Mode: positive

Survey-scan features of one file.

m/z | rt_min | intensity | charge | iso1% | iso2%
186.977 | 0.20 | 1.7e2 | - | - | -
186.970 | 0.28 | 2.3e2 | - | - | -
186.978 | 0.32 | 1.6e2 | - | - | -
186.972 | 0.48 | 2.6e2 | - | - | -
186.972 | 0.63 | 2.3e2 | - | - | -
432.852 | 0.71 | 1.7e2 | - | - | -
416.876 | 0.72 | 1.6e2 | - | - | -
458.846 | 0.74 | 2.0e3 | 1 | 25 | 26
588.806 | 0.74 | 1.2e3 | 1 | 27 | 27
328.891 | 0.74 | 8.2e2 | 1 | 20 | 21
572.829 | 0.74 | 7.6e2 | 1 | 37 | 44
442.871 | 0.74 | 7.3e2 | 1 | 40 | 41
718.763 | 0.74 | 3.8e2 | 1 | 48 | 39
702.784 | 0.74 | 3.3e2 | - | - | -
704.780 | 0.74 | 1.8e2 | - | - | -
558.851 | 0.74 | 1.5e2 | - | - | -
474.825 | 0.74 | 1.9e3 | 1 | 12 | 11
344.867 | 0.74 | 1.3e3 | 1 | 9 | -
110.000 | 0.74 | 1.0e3 | - | - | -
125.981 | 0.74 | 9.0e2 | - | - | -
604.783 | 0.74 | 6.6e2 | 1 | 24 | -
200.936 | 0.74 | 5.1e2 | - | - | -
556.852 | 0.74 | 2.5e2 | - | - | -
414.876 | 0.74 | 2.4e2 | - | - | -
606.807 | 0.74 | 2.1e2 | - | - | -
398.900 | 0.74 | 2.1e2 | 1 | 41 | 67
128.019 | 0.74 | 2.1e2 | - | - | -
312.915 | 0.74 | 2.0e2 | 1 | 29 | -
462.841 | 0.74 | 2.0e2 | - | - | -
478.821 | 0.74 | 2.0e2 | - | - | -
215.921 | 0.74 | 1.7e2 | - | - | -
198.930 | 0.75 | 1.5e3 | - | - | -
199.939 | 0.75 | 5.3e2 | - | - | -
112.006 | 0.75 | 4.6e2 | - | - | -
111.010 | 0.75 | 4.4e2 | - | - | -
225.986 | 0.75 | 3.3e2 | 1 | 27 | -
216.948 | 0.75 | 2.1e2 | - | - | -
214.906 | 0.76 | 1.9e3 | - | - | -
182.958 | 0.76 | 9.5e2 | - | - | -
223.985 | 0.76 | 7.8e2 | - | - | -
184.959 | 0.76 | 4.1e2 | - | - | -
183.962 | 0.76 | 3.6e2 | - | - | -
224.989 | 0.76 | 3.1e2 | - | - | -
239.964 | 0.76 | 3.1e2 | 1 | 25 | -
218.909 | 0.76 | 2.2e2 | - | - | -
146.165 | 0.76 | 2.0e2 | - | - | -
151.035 | 0.76 | 1.9e2 | - | - | -
708.744 | 0.76 | 1.9e2 | - | - | -
110.261 | 0.76 | 1.7e2 | - | - | -
350.826 | 0.77 | 4.0e2 | - | - | -
594.765 | 0.77 | 3.0e2 | - | - | -
225.985 | 0.77 | 2.9e2 | - | - | -
200.971 | 0.77 | 2.7e2 | - | - | -
464.809 | 0.77 | 2.5e2 | - | - | -
724.724 | 0.77 | 2.4e2 | - | - | -
334.849 | 0.77 | 2.3e2 | - | - | -
450.820 | 0.80 | 5.0e2 | - | - | -
552.758 | 0.80 | 4.5e2 | - | - | -
536.784 | 0.80 | 2.6e2 | - | - | -
139.913 | 0.82 | 1.5e3 | - | - | -
240.862 | 0.82 | 8.6e2 | - | - | -
341.814 | 0.82 | 4.6e2 | - | - | -
242.862 | 0.82 | 2.4e2 | - | - | -
855.619 | 0.82 | 1.9e2 | - | - | -
404.799 | 0.83 | 4.2e2 | - | - | -
568.739 | 0.83 | 2.7e2 | - | - | -
467.786 | 0.83 | 2.5e2 | - | - | -
142.975 | 0.83 | 2.2e2 | - | - | -
754.673 | 0.83 | 2.1e2 | - | - | -
653.713 | 0.83 | 1.9e2 | - | - | -
101.949 | 0.84 | 1.7e2 | - | - | -
104.101 | 0.85 | 8.7e2 | - | - | -
130.048 | 0.85 | 3.3e2 | - | - | -
148.059 | 0.85 | 2.6e2 | - | - | -
219.023 | 0.86 | 2.2e2 | - | - | -
455.110 | 0.88 | 4.4e2 | - | - | -
353.080 | 0.89 | 2.8e2 | - | - | -
545.013 | 0.91 | 3.1e2 | - | - | -
645.964 | 0.91 | 1.8e2 | - | - | -
381.067 | 0.91 | 2.9e3 | - | - | -
382.075 | 0.91 | 6.7e2 | - | - | -
383.073 | 0.91 | 5.5e2 | 1 | 17 | -
482.026 | 0.91 | 2.1e2 | - | - | -
786.176 | 0.91 | 1.5e2 | - | - | -
543.125 | 0.92 | 1.5e3 | 1 | 22 | 14
263.012 | 0.92 | 5.1e2 | 1 | 12 | 13
515.087 | 0.94 | 2.7e2 | - | - | -
308.086 | 0.95 | 5.7e2 | 1 | 17 | -
277.029 | 0.96 | 2.4e2 | - | - | -
118.084 | 0.96 | 1.7e2 | - | - | -
818.111 | 0.98 | 2.4e2 | - | - | -
396.045 | 0.98 | 1.6e2 | - | - | -
324.965 | 1.17 | 5.1e2 | 1 | 15 | 47
231.972 | 1.18 | 3.3e2 | 1 | 12 | 46
236.951 | 1.19 | 1.8e2 | - | - | -
118.084 | 1.30 | 3.2e2 | 1 | 7 | -
348.065 | 1.31 | 1.7e2 | - | - | -
140.995 | 1.36 | 1.6e2 | - | - | -
143.957 | 1.37 | 4.2e2 | - | - | -
141.958 | 1.44 | 2.4e2 | - | - | -
308.081 | 1.45 | 1.7e3 | - | - | -
309.090 | 1.45 | 3.5e2 | - | - | -
310.084 | 1.45 | 1.9e2 | - | - | -
440.976 | 1.48 | 2.2e2 | 1 | 14 | 40
184.983 | 1.49 | 2.7e2 | - | - | -
289.977 | 1.49 | 2.6e2 | 1 | 15 | -
186.977 | 1.52 | 1.6e2 | - | - | -
493.971 | 1.61 | 1.7e2 | - | - | -
254.986 | 1.64 | 5.8e2 | - | - | -
211.961 | 1.67 | 1.6e2 | - | - | -
256.972 | 1.68 | 4.6e2 | - | - | -
213.960 | 1.69 | 5.8e2 | 1 | 11 | 49
228.964 | 1.69 | 2.2e2 | - | - | -
186.969 | 1.76 | 1.8e2 | - | - | -
332.130 | 1.78 | 2.6e2 | 1 | 16 | -
141.958 | 1.81 | 2.1e2 | - | - | -
215.974 | 1.83 | 1.9e2 | - | - | -
215.977 | 1.84 | 1.9e2 | - | - | -
182.079 | 1.84 | 1.7e2 | - | - | -
132.099 | 1.92 | 4.5e2 | 1 | 11 | -
268.101 | 1.93 | 1.7e2 | - | - | -
186.969 | 2.02 | 1.7e2 | - | - | -
145.954 | 2.13 | 2.7e2 | 1 | 10 | 49
241.931 | 2.15 | 1.9e2 | - | - | -
112.013 | 2.16 | 4.8e2 | - | - | -
286.931 | 2.16 | 1.7e2 | - | - | -
141.996 | 2.17 | 1.3e3 | - | - | -
384.928 | 2.17 | 9.3e2 | 1 | 12 | 53
381.922 | 2.17 | 5.0e2 | - | - | -
382.929 | 2.17 | 3.7e2 | 1 | 35 | -
142.357 | 2.17 | 3.1e2 | - | - | -
401.921 | 2.17 | 2.9e2 | 1 | 12 | 60
144.005 | 2.17 | 2.3e2 | - | - | -
377.926 | 2.17 | 2.0e2 | - | - | -
142.769 | 2.17 | 2.0e2 | - | - | -
342.920 | 2.17 | 1.9e2 | - | - | -
142.295 | 2.17 | 1.9e2 | - | - | -
240.925 | 2.17 | 1.8e2 | - | - | -
142.868 | 2.17 | 1.6e2 | - | - | -
374.903 | 2.17 | 1.6e2 | - | - | -
338.921 | 2.17 | 1.4e3 | 1 | 10 | 59
243.929 | 2.17 | 6.7e2 | - | - | -
245.927 | 2.17 | 5.3e2 | 1 | 11 | 34
292.938 | 2.17 | 2.9e2 | - | - | -
240.462 | 2.17 | 2.7e2 | - | - | -
124.981 | 2.17 | 2.5e2 | - | - | -
239.462 | 2.17 | 1.8e2 | - | - | -
197.928 | 2.18 | 1.5e2 | - | - | -
254.159 | 2.21 | 1.6e2 | - | - | -
146.060 | 2.28 | 1.7e2 | 1 | 17 | 4
158.960 | 2.30 | 1.7e2 | 1 | 13 | -
209.041 | 2.33 | 2.9e2 | - | - | -
227.071 | 2.33 | 1.9e2 | - | - | -
226.064 | 2.34 | 1.1e3 | - | - | -
193.000 | 2.35 | 1.6e2 | - | - | -
210.072 | 2.36 | 2.6e2 | - | - | -
166.082 | 2.49 | 6.8e2 | 1 | 16 | -
120.078 | 2.49 | 4.3e2 | 1 | 11 | -
384.110 | 2.59 | 2.9e2 | 1 | 17 | -
206.042 | 2.70 | 1.8e2 | - | - | -
353.069 | 2.85 | 5.8e2 | 1 | 16 | 46
319.130 | 2.85 | 4.3e2 | 1 | 17 | -
350.060 | 2.85 | 2.8e2 | - | - | -
335.106 | 2.85 | 2.7e2 | - | - | -
177.037 | 2.85 | 1.6e2 | - | - | -
191.018 | 2.86 | 2.2e2 | - | - | -
135.100 | 2.86 | 2.1e2 | - | - | -
314.176 | 2.86 | 1.7e2 | - | - | -
287.997 | 2.92 | 2.5e2 | - | - | -
246.972 | 2.92 | 2.0e2 | - | - | -
477.974 | 3.05 | 6.6e2 | 1 | 19 | 60
188.067 | 3.14 | 5.9e2 | - | - | -
205.093 | 3.15 | 3.6e2 | 1 | 16 | -
277.160 | 3.22 | 2.9e2 | - | - | -
550.032 | 3.32 | 4.2e2 | 1 | 22 | 54
252.105 | 3.32 | 4.1e2 | - | - | -
414.155 | 3.32 | 3.6e2 | 1 | 20 | -
548.027 | 3.32 | 1.7e2 | - | - | -
202.123 | 3.33 | 2.8e2 | - | - | -
504.981 | 3.34 | 7.6e2 | 1 | 21 | 53
130.063 | 3.34 | 5.4e2 | 1 | 12 | -
207.055 | 3.34 | 5.0e2 | 1 | 19 | -
369.105 | 3.34 | 2.9e2 | 1 | 18 | -
249.083 | 3.43 | 2.8e2 | 1 | 16 | -
741.216 | 3.68 | 3.5e3 | 1 | 36 | 12
595.158 | 3.68 | 1.3e3 | 1 | 30 | 8
433.106 | 3.68 | 8.9e2 | 1 | 24 | -
440.144 | 3.68 | 2.6e2 | 1 | 27 | -
797.141 | 3.68 | 2.5e2 | - | - | -
117.959 | 3.68 | 1.8e2 | - | - | -
651.084 | 3.68 | 1.7e2 | 1 | 32 | -
197.049 | 3.69 | 1.9e2 | - | - | -
469.150 | 3.81 | 1.8e2 | - | - | -
456.145 | 3.81 | 1.7e2 | - | - | -
308.109 | 3.81 | 1.7e2 | 1 | 16 | -
330.024 | 3.82 | 6.4e2 | 1 | 17 | 56
399.114 | 3.86 | 1.2e3 | 1 | 23 | 9
534.991 | 3.86 | 1.0e3 | 1 | 25 | 57
160.071 | 3.86 | 9.7e2 | - | - | -
237.064 | 3.86 | 7.7e2 | 1 | 20 | -
